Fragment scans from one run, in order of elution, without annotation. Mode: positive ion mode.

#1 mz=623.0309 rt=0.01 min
strong (>30%): 540.0058 623.0318 477.9901 558.0174
medium (5-30%): 475.9948 393.9680 455.9890 331.9554 415.9738 351.9618 413.9776 541.0064 457.9830 289.9410 329.9563 290.9301 395.9679 353.9551 373.9616
weak (<5%): 269.9374 125.9930 311.9463 287.9479 291.9373 274.9330 411.9833 333.9504 478.9832 309.9541 416.9553 494.0071 245.9344 204.9760

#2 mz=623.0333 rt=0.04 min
strong (>30%): 540.0057 623.0322 477.9908 558.0180
medium (5-30%): 393.9702 475.9937 455.9875 413.9756 415.9726 541.0071 331.9528 351.9593 289.9460 457.9828
weak (<5%): 353.9568 373.9617 291.9386 245.9362 478.9868 290.9271 125.9913 329.9545 333.9471 559.0117 395.9644 247.9342 269.9406 204.9721 352.9437

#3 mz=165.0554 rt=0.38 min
strong (>30%): 120.0805 103.0551
medium (5-30%): 95.0476 121.0872 104.0579 123.0434 119.0465 119.0728
weak (<5%): 103.0255 96.0512

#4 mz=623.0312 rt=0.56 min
strong (>30%): 540.0067 623.0310 477.9904 558.0161
medium (5-30%): 393.9700 475.9940 455.9864 415.9696 413.9783 331.9536 541.0085 351.9618 289.9425 353.9547 457.9820 478.9860 291.9349 292.9212
weak (<5%): 373.9666 287.9489 269.9401 290.9279 333.9536 349.9612 125.9923 311.9436 416.9626 395.9691 494.0063 354.9416 476.9939 329.9523 414.9597 245.9409 559.0198 352.9477

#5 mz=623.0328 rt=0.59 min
strong (>30%): 540.0070 623.0326 477.9910 558.0170
medium (5-30%): 475.9915 393.9705 455.9857 331.9546 415.9733 413.9808 541.0081 351.9618 289.9441 333.9490 329.9587 353.9589 457.9769 478.9819 395.9699 352.9421 559.0194
weak (<5%): 373.9680 291.9430 287.9466 247.9306 309.9491 290.9276 125.9925 204.9734 269.9380 349.9670 311.9484 416.9507 267.9361 391.9772

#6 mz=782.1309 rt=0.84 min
strong (>30%): 144.0814
medium (5-30%): 622.0362 145.0830 161.0992 143.0748
weak (<5%): 188.0764 162.0904 538.9996 398.2546 175.1167 436.8440 421.2367

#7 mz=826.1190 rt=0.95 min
strong (>30%): 622.0293 188.0706
medium (5-30%): 205.0945 623.0328 189.0748 146.0583
weak (<5%): 159.0920 206.0956 624.0532

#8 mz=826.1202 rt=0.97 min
strong (>30%): 622.0331 188.0703
medium (5-30%): 623.0225 205.0985 188.0395
weak (<5%): 189.0758 540.0092

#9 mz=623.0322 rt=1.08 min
strong (>30%): 540.0061 623.0323 477.9897 558.0189
medium (5-30%): 475.9933 393.9711 455.9863 415.9746 413.9779 331.9550 541.0102 351.9604 289.9421 457.9849 287.9472
weak (<5%): 353.9531 329.9572 478.9935 269.9410 373.9617 290.9293 291.9373 352.9463 204.9745 411.9819 395.9660 559.0113 292.9236 309.9542 125.9923 311.9459 247.9314 354.9432 245.9361

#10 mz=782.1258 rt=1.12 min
strong (>30%): 144.0811
medium (5-30%): 145.0837 622.0232 161.1084
weak (<5%): 621.9287 145.0619

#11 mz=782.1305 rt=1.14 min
strong (>30%): 144.0804
medium (5-30%): 622.0304 161.1048 145.0843
weak (<5%): 162.1078

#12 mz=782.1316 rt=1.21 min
strong (>30%): 144.0807
medium (5-30%): 622.0287 145.0857 161.1073

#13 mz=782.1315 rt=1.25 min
strong (>30%): 144.0806
medium (5-30%): 145.0849 622.0260 161.1099

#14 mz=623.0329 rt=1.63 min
strong (>30%): 540.0079 623.0308 477.9897 558.0175
medium (5-30%): 393.9717 475.9924 455.9876 413.9750 415.9720 331.9558 351.9596 541.0112 289.9443 457.9799 290.9291
weak (<5%): 353.9588 478.9848 333.9480 373.9626 125.9919 291.9377 329.9653 309.9506 287.9423 204.9791 269.9375 411.9778 559.0174 391.9752 395.9689 292.9240 311.9464 602.0236 494.0032

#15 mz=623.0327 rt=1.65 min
strong (>30%): 540.0068 623.0312 477.9901
medium (5-30%): 558.0190 455.9884 393.9696 475.9962 415.9718 413.9739 541.0098 331.9538 351.9605 289.9443 457.9858 395.9698 478.9850
weak (<5%): 287.9463 353.9547 559.0221 411.9813 349.9664 269.9364 125.9933 291.9400 311.9458 309.9535 329.9568 373.9646 416.9502 391.9801 352.9438 333.9443

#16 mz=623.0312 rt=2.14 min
strong (>30%): 540.0070 623.0319 477.9897 558.0203
medium (5-30%): 475.9950 393.9715 455.9875 413.9777 415.9702 541.0105 331.9542 351.9596 289.9434 457.9813 478.9891 353.9546 269.9375 329.9572 333.9491
weak (<5%): 352.9463 395.9679 559.0145 290.9293 373.9687 291.9401 311.9499 391.9731 494.0139 539.8815 287.9442 602.0239 204.9709 309.9528 456.9883

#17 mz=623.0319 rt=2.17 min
strong (>30%): 540.0075 623.0326 477.9905 558.0160
medium (5-30%): 475.9920 393.9666 455.9903 413.9754 415.9724 331.9522 541.0072 289.9440 351.9527 457.9843 287.9485 559.0224 478.9845
weak (<5%): 373.9639 204.9746 395.9643 269.9369 333.9503 290.9283 247.9334 309.9492 245.9368 371.9649 353.9581 391.9760 311.9446 274.9365 291.9362 349.9648

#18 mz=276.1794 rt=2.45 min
strong (>30%): 204.0434 124.0877 156.0117
medium (5-30%): 213.1127 186.0327 108.0462 203.9939 120.0814 227.1459 191.0891
weak (<5%): 147.1191 226.1567 233.1327 123.0773 147.9941 244.1735 229.9943 234.0974 258.1002 107.0612 193.0664

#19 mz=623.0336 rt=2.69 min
strong (>30%): 540.0060 623.0331 477.9919 558.0173
medium (5-30%): 475.9946 393.9708 455.9882 413.9777 415.9711 541.0089 331.9546 351.9597 289.9437 457.9854 478.9911 373.9630 353.9597 329.9544
weak (<5%): 269.9405 311.9509 352.9406 395.9671 290.9302 287.9461 349.9612 291.9447 333.9505 559.0115 309.9462 125.9924 204.9754 247.9329 416.9589

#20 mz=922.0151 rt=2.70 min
strong (>30%): 922.0108
medium (5-30%): 301.0738
weak (<5%): 789.9940 302.0736 677.9565 303.0766 576.6941 226.0243 310.9430 303.0351 546.0156 577.4637 536.5961 381.9865

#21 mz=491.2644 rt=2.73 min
strong (>30%): 391.1640 403.1691 474.2388 491.2615 385.1519
medium (5-30%): 392.1670 357.1602 346.1192 334.1450 194.0867 391.1262 293.1643 419.2181 343.1424 475.2418 210.0961 252.1014 422.2049 420.2239 335.1467 404.1683 224.1109 148.0788 360.1632 179.1248 386.1577 330.1415 405.1698 404.1380 377.1389 112.0785 375.1700 402.1752 374.1320 377.1813 253.0839

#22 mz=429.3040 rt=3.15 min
strong (>30%): 171.1492 199.1450 229.1550
medium (5-30%): 231.1724 185.1651 172.1563 253.1896 132.1028 173.1261 215.1450 231.1500 136.0780 254.1691 199.1779 203.1189 339.0898 190.0995 327.0808 251.1396 167.0827 231.1182 114.1035 131.0712 332.2377 309.1081 215.1095 255.1152 159.1051 200.1544 201.1162 317.1587 232.1708 225.1049 301.0262 114.0375 269.1094

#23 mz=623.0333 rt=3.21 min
strong (>30%): 540.0054 623.0327 477.9899 558.0159
medium (5-30%): 393.9685 475.9940 455.9852 415.9721 541.0072 413.9735 331.9552 373.9655 351.9605 289.9470 457.9837 478.9924 333.9523 291.9405 269.9347 290.9304 125.9923
weak (<5%): 411.9815 287.9512 395.9666 353.9554 329.9593 292.9238 371.9697 416.9573 247.9312 349.9644 309.9537 456.9897 559.0096 274.9324 311.9514

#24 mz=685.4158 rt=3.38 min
strong (>30%): 622.0278
medium (5-30%): 623.0262 227.1045 199.1069 621.9600 459.2437 621.9042 233.1429 215.1279 328.1469 460.2484 385.1580 344.1739 541.0129 677.9905 355.0324 540.0121 175.1270 199.1809 245.1151 217.1150 629.2631 413.2207 502.1667

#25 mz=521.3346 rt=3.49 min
strong (>30%): 199.1791 227.1790
medium (5-30%): 295.1705 200.1849 182.0755 228.1751 251.0645 312.2323 205.0936 241.1102 165.0526
weak (<5%): 130.0949 177.1042 195.0781 199.0925 227.1137 129.0679 328.9893 340.9797 498.2281

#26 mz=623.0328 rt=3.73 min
strong (>30%): 540.0056 623.0317 477.9897 558.0177
medium (5-30%): 475.9936 393.9702 455.9876 415.9727 413.9757 331.9546 541.0065 351.9584 289.9443 291.9344 457.9741 373.9619 329.9592 353.9562 290.9286 478.9794
weak (<5%): 333.9493 287.9482 391.9752 309.9517 395.9566 559.0131 204.9719 349.9635 311.9464 411.9755 245.9353 371.9689 269.9336 352.9437 416.9559

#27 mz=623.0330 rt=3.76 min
strong (>30%): 540.0039 623.0328 477.9906 558.0181
medium (5-30%): 475.9922 393.9713 455.9853 415.9751 331.9528 413.9798 541.0105 351.9604 289.9428 457.9786 353.9590 478.9830 291.9337 125.9911 333.9496 395.9734
weak (<5%): 329.9566 559.0161 269.9309 349.9628 352.9441 290.9271 373.9619 416.9652 204.9741 391.9695 309.9535 248.9815 292.9240 602.0282 274.9293

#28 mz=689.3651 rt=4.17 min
strong (>30%): 302.1491 197.1672 225.1614
medium (5-30%): 303.1597 465.2047 388.2254 303.1327 613.3327 174.1324 205.0979 159.0927 581.2545 160.0492 312.0963 345.1003 100.1172 367.2594 414.9871 655.7662 98.0915 188.0658
weak (<5%): 98.0718 169.1717 226.1484 96.0842

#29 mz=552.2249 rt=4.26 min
strong (>30%): 536.2204 500.2134 413.2702
medium (5-30%): 518.2230 147.9830 186.0270 373.2216 161.0980 395.2488 464.6801 517.1923 123.1097 245.1080 120.0708 277.1088 229.1628 536.1416 162.1237 347.1446

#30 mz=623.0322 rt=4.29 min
strong (>30%): 623.0322 540.0069 477.9892 558.0161
medium (5-30%): 475.9919 393.9702 455.9878 415.9734 413.9742 541.0118 331.9544 351.9597 289.9445 457.9843
weak (<5%): 353.9565 290.9260 269.9377 291.9399 478.9880 559.0211 373.9614 311.9476 125.9924

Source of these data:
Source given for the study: animalia
Instrument: maXis
Preparation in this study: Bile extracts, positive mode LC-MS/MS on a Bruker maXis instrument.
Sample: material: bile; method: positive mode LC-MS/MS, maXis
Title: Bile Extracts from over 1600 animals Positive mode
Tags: Bile Acids, Animals, Bile Salts
